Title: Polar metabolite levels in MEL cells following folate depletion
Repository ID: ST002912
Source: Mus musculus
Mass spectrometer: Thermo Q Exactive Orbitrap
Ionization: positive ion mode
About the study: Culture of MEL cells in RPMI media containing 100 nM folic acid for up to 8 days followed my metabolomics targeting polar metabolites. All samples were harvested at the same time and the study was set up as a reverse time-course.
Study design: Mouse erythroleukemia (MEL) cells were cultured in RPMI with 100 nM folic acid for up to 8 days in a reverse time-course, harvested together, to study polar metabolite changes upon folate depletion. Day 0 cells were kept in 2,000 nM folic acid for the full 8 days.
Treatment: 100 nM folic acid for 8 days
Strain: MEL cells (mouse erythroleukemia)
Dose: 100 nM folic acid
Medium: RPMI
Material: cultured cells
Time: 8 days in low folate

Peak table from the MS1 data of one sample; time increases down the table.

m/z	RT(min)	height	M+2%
517.330	1.96	3.6e5	-
508.340	1.96	3.2e5	-
270.206	1.96	2.4e5	-
255.159	1.96	2.2e5	-
212.212	1.96	2.1e5	-
464.283	1.96	1.7e5	-
496.377	1.96	1.6e5	-
400.305	1.96	1.5e5	-
260.131	1.96	1.4e5	-
374.289	1.96	1.3e5	-
256.190	1.96	1.3e5	-
269.211	1.96	1.2e5	-
304.248	1.96	1.2e5	-
496.303	1.96	1.2e5	-
326.253	1.96	1.2e5	-
286.274	1.96	1.1e5	-
328.248	1.96	1.1e5	-
306.300	1.96	1.1e5	-
274.165	1.96	9.6e4	-
499.348	1.96	6.0e4	-
212.201	1.98	6.0e5	-
276.138	1.98	3.6e5	-
195.174	1.98	3.6e5	-
225.196	1.98	2.8e5	-
213.185	1.98	2.4e5	-
207.159	1.98	2.2e5	-
296.242	1.98	2.0e5	-
303.300	1.98	2.0e5	-
156.149	1.98	1.8e5	-
776.642	1.98	1.8e5	-
229.199	1.98	1.8e5	-
168.138	1.98	1.6e5	-
371.326	1.98	1.5e5	-
302.232	1.98	1.3e5	-
288.217	1.98	1.2e5	-
380.279	1.98	1.1e5	-
288.112	1.98	1.0e5	-
317.189	1.98	1.0e5	-
252.194	1.98	9.2e4	-
220.133	2.01	7.1e5	-
476.306	2.01	6.5e5	-
204.105	2.01	4.4e5	-
469.311	2.01	3.9e5	-
564.358	2.01	3.7e5	-
352.196	2.01	2.0e5	-
257.222	2.01	1.8e5	-
810.526	2.01	1.8e5	-
284.170	2.01	1.6e5	-
258.206	2.01	1.6e5	-
303.264	2.01	1.5e5	-
254.211	2.01	1.5e5	-
903.577	2.01	1.4e5	-
290.196	2.01	1.4e5	-
265.190	2.01	1.3e5	-
466.292	2.01	1.2e5	-
274.201	2.01	1.2e5	-
306.190	2.01	1.2e5	-
342.227	2.01	1.2e5	-
455.296	2.01	1.1e5	-
516.302	2.01	1.1e5	-
371.228	2.01	1.1e5	-
289.284	2.01	1.0e5	-
368.425	2.01	9.6e4	-
152.128	2.03	2.7e5	-
142.159	2.03	2.3e5	-
301.293	2.03	1.7e5	-
324.165	2.03	1.6e5	-
310.201	2.03	1.4e5	-
344.299	2.03	1.3e5	-
504.340	2.03	1.1e5	-
519.324	2.03	1.0e5	-
440.313	2.03	8.4e4	-
172.133	2.05	5.7e5	-
242.175	2.05	5.0e5	-
450.321	2.05	4.1e5	-
217.191	2.05	4.0e5	-
237.169	2.05	3.7e5	-
298.273	2.05	2.2e5	-
784.509	2.05	1.8e5	-
268.175	2.05	1.7e5	-
791.538	2.05	1.7e5	-
313.175	2.05	1.6e5	-
158.117	2.05	1.6e5	-
240.123	2.05	1.6e5	-
749.528	2.05	1.5e5	-
448.363	2.05	1.5e5	-
703.544	2.05	1.5e5	-
286.212	2.05	1.2e5	-
290.232	2.05	1.1e5	-
390.285	2.05	1.1e5	-
274.274	2.05	1.1e5	-
440.277	2.05	1.1e5	-
331.258	2.05	9.0e4	-
348.274	2.05	8.7e4	-
294.191	2.05	8.5e4	-
300.289	2.06	6.9e5	-
301.284	2.06	1.6e5	-
180.102	2.08	7.1e5	-
146.117	2.08	5.6e5	-
308.170	2.08	5.2e5	-
317.279	2.08	3.4e5	-
432.310	2.08	3.2e5	-
198.185	2.08	3.1e5	-
285.180	2.08	2.8e5	-
243.206	2.08	2.6e5	-
495.379	2.08	2.5e5	-
266.172	2.08	1.9e5	-
280.139	2.08	1.7e5	-
414.300	2.08	1.6e5	-
254.159	2.08	1.5e5	-
258.116	2.08	1.4e5	-
279.170	2.08	1.4e5	-
512.334	2.08	1.3e5	-
887.561	2.08	1.3e5	-
263.112	2.08	1.2e5	-
472.275	2.08	1.1e5	-
353.047	2.08	1.0e5	-
318.191	2.08	9.7e4	-
279.143	2.08	8.3e4	-
467.348	2.08	1.1e5	-
416.285	2.08	1.0e5	-
276.180	2.08	8.7e4	-
343.295	2.10	4.1e5	-
258.133	2.10	2.8e5	-
116.107	2.10	2.1e5	-
690.505	2.10	2.0e5	-
663.453	2.10	1.6e5	-
350.210	2.10	1.5e5	-
648.628	2.10	1.3e5	-
282.191	2.10	1.2e5	-
296.170	2.10	1.1e5	-
470.383	2.10	8.8e4	-
322.185	2.10	8.6e4	-
306.227	2.10	8.0e4	-
423.288	2.10	7.7e4	-
238.201	2.13	5.7e5	-
223.154	2.13	3.0e5	-
526.258	2.13	2.9e5	-
272.258	2.13	2.3e5	-
316.284	2.13	2.2e5	-
786.658	2.13	2.0e5	-
228.159	2.13	1.9e5	-
327.201	2.13	1.6e5	-
372.259	2.13	1.6e5	-
314.180	2.13	1.5e5	-
664.460	2.13	1.3e5	-
350.181	2.13	1.3e5	-
274.257	2.13	1.2e5	-
304.212	2.13	1.2e5	-
428.249	2.13	8.3e4	-
395.399	2.13	8.0e4	-
266.222	2.13	3.4e5	-
315.264	2.13	1.2e5	-
321.147	2.13	9.9e4	-
212.164	2.15	6.6e5	-
230.175	2.15	6.3e5	-
164.074	2.15	4.6e5	-
353.120	2.15	4.0e5	-
245.186	2.15	3.1e5	-
528.274	2.15	2.3e5	-
260.131	2.15	1.5e5	-
269.222	2.15	1.3e5	-
407.311	2.15	1.1e5	-
342.238	2.15	7.6e4	-
416.213	2.15	7.3e4	-
534.312	2.15	7.2e4	-
254.175	2.15	7.1e4	-
275.232	2.15	7.1e5	-
380.256	2.15	1.6e5	-
283.175	2.17	6.8e5	-
219.206	2.17	6.6e5	-
328.233	2.17	5.0e5	-
219.113	2.17	4.6e5	-
142.123	2.17	4.1e5	-
214.180	2.17	3.4e5	-
478.301	2.17	3.2e5	-
361.365	2.17	2.1e5	-
158.118	2.17	1.8e5	-
273.217	2.17	1.5e5	-
302.305	2.17	1.5e5	-
153.139	2.17	1.4e5	-
358.233	2.17	1.4e5	-
490.285	2.17	1.3e5	-
184.133	2.17	1.2e5	-
178.986	2.17	1.2e5	-
516.274	2.17	1.2e5	-
384.222	2.17	1.1e5	-
348.201	2.17	8.7e4	-
292.211	2.17	8.5e4	-
328.223	2.17	8.4e4	-
268.212	2.17	8.2e4	-
305.171	2.17	8.0e4	-
282.217	2.17	7.2e4	-
362.254	2.18	2.4e5	-
450.269	2.18	1.4e5	-
288.157	2.18	1.0e5	-
298.186	2.18	8.6e4	-
514.258	2.18	7.5e4	-
261.217	2.20	7.0e5	-
198.149	2.20	5.3e5	-
216.159	2.20	5.3e5	-
156.138	2.20	4.1e5	-
218.084	2.20	3.3e5	-
202.086	2.20	2.8e5	-
231.170	2.20	2.4e5	-
490.258	2.20	2.4e5	-
209.138	2.20	2.2e5	-
246.170	2.20	2.0e5	-
139.112	2.20	2.0e5	-
303.227	2.20	1.9e5	-
184.170	2.20	1.7e5	-
260.185	2.20	1.6e5	-
248.185	2.20	1.6e5	-
371.181	2.20	1.4e5	-
324.201	2.20	1.4e5	-
245.222	2.20	1.3e5	-
262.165	2.20	1.2e5	-
279.076	2.20	1.2e5	-
340.259	2.20	1.0e5	-
254.160	2.20	9.4e4	-
320.206	2.20	9.3e4	-
293.153	2.20	8.4e4	-
348.238	2.20	7.0e4	-
494.266	2.20	7.0e4	-
270.154	2.20	6.8e4	-
478.258	2.20	6.7e4	-
340.196	2.20	6.6e4	-
322.222	2.20	6.6e4	-
314.269	2.20	6.5e4	-
308.185	2.20	6.5e4	-
286.237	2.20	6.5e4	-
402.233	2.20	2.1e5	-
279.149	2.20	1.8e5	-
488.242	2.20	1.7e5	-
476.242	2.20	1.6e5	-
361.244	2.20	1.6e5	-
446.259	2.20	1.4e5	-
374.171	2.20	1.4e5	-
274.164	2.20	1.4e5	-
419.228	2.20	1.2e5	-
400.243	2.20	1.0e5	-
308.206	2.20	7.4e4	-
128.107	2.22	4.8e5	-
344.206	2.22	1.5e5	-
282.279	2.22	1.5e5	-
749.584	2.22	1.3e5	-
628.537	2.22	1.3e5	-
821.623	2.22	1.2e5	-
358.207	2.22	1.1e5	-
290.207	2.22	1.1e5	-
474.227	2.22	9.8e4	-
405.107	2.22	9.4e4	-
305.243	2.22	9.2e4	-
860.613	2.22	8.1e4	-
412.209	2.22	6.8e4	-
308.091	2.22	6.8e4	-
364.197	2.22	6.6e4	-
349.215	2.22	6.5e4	-
450.226	2.23	1.6e5	-
196.097	2.25	6.4e5	-
854.568	2.25	1.9e5	-
758.604	2.25	1.9e5	-
771.569	2.25	1.5e5	-
798.538	2.25	1.5e5	-
186.112	2.25	1.3e5	-
779.539	2.25	1.3e5	-
812.543	2.25	1.2e5	-
170.118	2.25	1.1e5	-
629.548	2.25	1.1e5	-
840.643	2.25	1.1e5	-
84.396	2.25	1.0e5	-
462.190	2.25	9.0e4	-
155.107	2.25	8.2e4	-
256.154	2.25	8.1e4	-
439.382	2.25	5.9e4	-
787.664	2.27	1.6e5	-
369.351	2.27	1.4e5	-
703.544	2.27	1.3e5	-
247.166	2.27	1.2e5	-
174.112	2.27	1.0e5	-
791.539	2.27	9.6e4	-
97.991	2.27	9.4e4	-
228.159	2.27	8.0e4	-
344.316	2.27	7.8e4	-
265.097	2.27	7.7e4	-
260.149	2.27	5.7e4	-
272.138	2.27	5.6e4	-
254.248	2.27	5.4e4	-
272.222	2.27	5.4e4	-
354.285	2.27	5.3e4	-
395.363	2.27	5.3e4	-
800.672	2.30	1.2e5	-
250.051	2.30	1.2e5	-
186.197	2.30	1.1e5	-
646.612	2.30	1.1e5	-
259.165	2.30	8.7e4	-
180.102	2.30	5.8e4	-
227.175	2.32	1.5e5	-
125.107	2.32	1.0e5	-
228.232	2.32	7.9e4	-
177.112	2.34	1.9e5	-
195.113	2.37	1.0e5	-
314.180	2.37	7.4e4	-
648.628	2.39	1.5e5	-
752.518	2.39	9.6e4	-
700.526	2.39	9.3e4	-
143.040	2.39	8.2e4	-
251.981	2.39	7.1e4	-
301.284	2.39	5.9e4	-
360.362	2.40	6.0e5	-
84.509	2.42	6.0e5	-
252.144	2.42	1.4e5	-
246.206	2.42	1.1e5	-
198.113	2.42	8.6e4	-
157.170	2.42	8.1e4	-
130.050	2.42	7.9e4	-
625.518	2.42	7.7e4	-
81.618	2.42	7.0e4	-
776.642	2.42	6.6e4	-
261.036	2.42	6.2e4	-
292.175	2.42	5.9e4	-
302.121	2.42	5.7e4	-
349.215	2.42	5.1e4	-
215.978	2.44	1.3e5	-
182.092	2.44	1.3e5	-
570.457	2.44	7.9e4	-
354.337	2.44	7.1e4	-
318.300	2.44	6.9e4	-
755.575	2.44	6.4e4	-
305.171	2.44	6.2e4	-
308.185	2.44	5.9e4	-
270.315	2.44	5.4e4	-
296.045	2.44	5.1e4	-
160.076	2.47	3.2e5	-
186.058	2.47	2.3e5	-
204.069	2.47	1.7e5	-
167.081	2.47	1.2e5	-
183.092	2.47	1.0e5	-
150.113	2.47	9.4e4	-
172.072	2.47	9.1e4	-
288.112	2.47	8.7e4	-
776.556	2.47	8.2e4	-
183.169	2.47	6.3e4	-
326.378	2.47	5.8e4	-
399.346	2.47	5.4e4	-
340.348	2.47	5.3e4	-
301.118	2.47	2.1e5	-
131.162	2.49	1.1e5	-
155.107	2.49	1.1e5	-
228.159	2.49	8.8e4	-
170.109	2.49	8.5e4	-
211.200	2.49	7.4e4	-
336.105	2.49	5.4e4	-
172.097	2.52	2.8e5	-
124.076	2.52	6.8e4	-
280.162	2.52	5.2e4	-
198.053	2.54	4.6e5	-
299.054	2.54	5.9e4	-
339.264	2.56	2.8e5	-
254.115	2.56	1.4e5	-
314.148	2.56	8.8e4	-
91.743	2.56	7.2e4	-
200.128	2.56	6.4e4	-
373.242	2.56	5.5e4	-
267.195	2.56	5.3e4	-
298.347	2.57	5.3e4	-
193.002	2.59	1.4e5	-
334.338	2.59	1.4e5	-
199.087	2.59	1.3e5	-
254.160	2.59	1.0e5	-
776.642	2.59	6.9e4	-
838.628	2.59	6.7e4	-
138.091	2.61	2.0e5	-
148.025	2.61	7.7e4	-
100.112	2.61	6.5e4	-
296.045	2.61	5.4e4	-
294.122	2.61	5.1e4	-
89.060	2.64	2.0e5	-
156.138	2.64	1.2e5	-
758.604	2.64	7.6e4	-
739.509	2.64	7.5e4	-
730.572	2.64	6.9e4	-
169.076	2.66	3.6e5	-
305.303	2.66	1.6e5	-
346.310	2.66	9.9e4	-
214.253	2.66	8.9e4	-
127.050	2.66	8.6e4	-
156.102	2.66	8.5e4	-
272.295	2.66	7.0e4	-
190.126	2.66	5.8e4	-
272.138	2.66	5.6e4	-
295.165	2.66	5.6e4	-
318.227	2.66	5.4e4	-
268.154	2.69	5.6e4	-
100.076	2.71	2.2e5	-
133.086	2.71	1.2e5	-
277.199	2.71	1.1e5	-
290.269	2.71	8.2e4	-
145.097	2.71	7.5e4	-
274.132	2.71	7.1e4	-
